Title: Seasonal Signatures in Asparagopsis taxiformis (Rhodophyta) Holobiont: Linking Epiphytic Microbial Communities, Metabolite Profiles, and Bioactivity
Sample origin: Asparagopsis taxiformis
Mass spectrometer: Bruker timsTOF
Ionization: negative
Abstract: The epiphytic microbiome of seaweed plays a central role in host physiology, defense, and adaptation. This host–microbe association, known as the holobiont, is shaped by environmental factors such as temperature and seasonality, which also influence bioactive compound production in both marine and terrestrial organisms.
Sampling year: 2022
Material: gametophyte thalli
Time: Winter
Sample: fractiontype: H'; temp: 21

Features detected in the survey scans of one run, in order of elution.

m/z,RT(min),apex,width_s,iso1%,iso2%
154.948,12.83,1.7e3,45,-,-
386.845,12.84,1.0e3,6,-,-
227.202,12.88,1.4e3,5,-,-
158.944,12.91,1.6e3,19,-,-
452.815,12.91,1.4e3,36,-,-
255.233,12.93,1.5e3,29,-,-
204.971,13.00,1.4e3,11,-,-
172.958,13.00,1.2e3,7,-,-
280.874,13.10,1.3e3,7,-,-
176.936,13.12,1.7e3,33,-,-
272.884,13.24,1.1e3,6,-,-
217.004,13.25,4.7e3,45,-,-
346.847,13.32,1.7e3,57,-,-
201.026,13.32,1.4e3,11,-,-
142.996,13.32,1.4e3,5,-,-
386.841,13.39,1.2e3,6,-,-
361.868,13.43,1.5e3,23,-,-
308.885,13.43,1.4e3,18,-,-
264.926,13.46,1.6e3,23,-,-
452.813,13.46,1.4e3,28,-,-
458.828,13.48,1.3e3,10,-,-
414.849,13.51,1.2e3,9,-,-
291.896,13.53,2.3e3,38,-,-
262.908,13.53,1.6e3,47,-,-
450.820,13.53,1.4e3,18,-,-
235.905,13.53,1.3e3,14,-,-
500.816,13.55,2.4e3,35,-,-
344.879,13.55,2.3e3,33,-,-
330.881,13.55,1.3e3,6,-,-
288.888,13.56,3.4e3,53,-,-
397.861,13.56,1.9e3,13,-,-
376.907,13.58,1.8e3,36,-,-
310.936,13.58,1.7e3,38,-,-
114.934,13.58,1.2e3,6,-,-
456.835,13.60,2.1e3,27,-,-
417.857,13.60,1.9e3,14,-,-
440.861,13.62,4.0e3,31,-,-
434.846,13.62,3.2e3,36,-,-
416.842,13.62,2.6e3,34,-,-
364.875,13.62,2.0e3,33,-,-
347.887,13.62,1.5e3,14,-,-
306.898,13.63,1.7e3,53,-,-
311.893,13.63,1.6e3,33,-,-
352.864,13.65,2.0e3,40,-,-
116.951,13.65,1.7e3,36,-,-
612.798,13.65,1.4e3,18,-,-
144.965,13.69,4.1e3,11,-,-
407.017,13.69,1.8e3,6,-,-
204.971,13.69,1.8e3,39,-,-
301.052,13.71,3.9e3,9,-,-
299.045,13.71,2.9e3,12,-,-
512.981,13.71,1.6e3,7,-,-
114.934,13.73,1.4e3,30,-,-
182.989,13.75,3.7e3,18,-,-
184.968,13.77,1.4e3,18,-,-
506.833,13.79,2.5e3,30,-,-
166.958,13.79,2.0e3,29,-,-
204.914,13.81,3.7e3,37,-,-
156.943,13.82,2.1e3,56,-,-
244.876,13.82,1.7e3,29,-,-
209.155,13.91,1.9e3,4,-,-
138.911,13.91,1.5e3,17,-,-
292.193,13.95,4.0e3,5,-,-
246.899,13.96,2.1e3,33,-,-
286.892,13.96,1.8e3,21,-,-
178.903,13.96,1.3e3,15,-,-
206.156,13.98,2.7e3,5,-,-
311.169,14.00,3.1e3,5,-,-
171.139,14.02,2.3e3,5,-,-
305.216,14.05,3.0e3,7,-,-
325.185,14.07,2.1e3,5,-,-
271.228,14.08,1.7e3,7,-,-
938.593,14.12,1.9e3,49,-,-
188.906,14.12,1.4e3,24,-,-
339.201,14.15,1.8e3,4,-,-
959.572,14.15,1.6e3,22,-,-
473.283,14.20,3.3e3,5,-,-
937.590,14.27,3.4e3,49,-,-
240.079,14.29,1.1e3,7,-,-
199.171,14.31,3.4e3,7,-,-
174.841,14.31,1.7e3,41,-,-
367.164,14.32,1.6e3,22,-,-
343.268,14.32,1.5e3,25,-,-
700.325,14.32,1.5e3,33,-,-
307.196,14.38,2.0e3,33,-,-
793.512,14.38,1.2e3,11,-,-
409.265,14.39,2.8e3,39,-,-
419.152,14.39,2.1e3,25,-,-
443.142,14.39,1.8e3,37,-,-
919.444,14.39,1.6e3,24,-,-
997.611,14.41,4.0e3,46,-,-
807.527,14.41,3.1e3,27,65,-
453.271,14.41,2.7e3,25,-,-
375.294,14.41,2.5e3,28,-,-
677.550,14.41,1.5e3,25,-,-
100.934,14.41,1.4e3,11,-,-
519.391,14.43,4.1e3,23,-,-
225.186,14.43,3.6e3,4,-,-
312.292,14.43,2.5e3,30,-,-
641.574,14.43,2.1e3,26,-,-
